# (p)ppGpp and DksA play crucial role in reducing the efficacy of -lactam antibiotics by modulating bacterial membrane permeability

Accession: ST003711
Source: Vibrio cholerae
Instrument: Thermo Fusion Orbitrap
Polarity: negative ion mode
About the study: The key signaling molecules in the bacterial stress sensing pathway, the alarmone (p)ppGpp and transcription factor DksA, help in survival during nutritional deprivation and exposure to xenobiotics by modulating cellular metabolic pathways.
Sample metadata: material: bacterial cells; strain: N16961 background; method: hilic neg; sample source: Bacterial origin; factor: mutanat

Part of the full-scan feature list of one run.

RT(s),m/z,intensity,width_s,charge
175,213.1497,7.0e3,43,-
175,984.1140,7.0e3,28,-
175,298.7519,6.8e3,14,-
175,165.0408,6.7e3,7,-
175,970.1371,6.2e3,28,-
175,600.4743,6.1e3,32,-
175,203.0506,6.1e3,9,-
175,199.0976,5.5e3,39,-
177,111.0450,2.7e4,7,-
177,141.0556,1.0e4,21,-
177,201.8021,9.4e3,50,-
177,241.1811,7.3e3,58,-
177,144.9233,6.7e3,12,-
179,316.1880,3.5e4,12,-
179,384.0027,2.9e4,7,-
179,195.0510,2.6e4,14,-
179,155.8655,2.6e4,51,-
179,479.9173,1.9e4,7,-
179,161.0090,1.7e4,25,-
179,112.9878,1.6e4,106,-
179,553.8501,1.4e4,7,-
179,352.1647,7.8e3,9,-
179,151.0260,7.3e3,16,-
180,372.0704,5.4e4,7,-
180,495.8912,5.4e4,7,-
180,358.0548,5.1e4,7,-
180,199.8050,4.3e4,37,-
180,571.8209,3.9e4,7,-
180,569.8236,2.7e4,7,-
180,405.9847,2.7e4,7,-
180,573.8182,2.6e4,7,-
180,434.9350,2.6e4,7,-
180,499.8856,2.5e4,7,-
180,645.7537,2.3e4,7,-
180,481.9144,2.2e4,7,-
180,385.9998,2.2e4,7,-
180,375.0449,2.1e4,7,-
180,430.1105,2.1e4,9,-
180,647.7510,2.1e4,7,-
180,425.9533,2.0e4,7,-
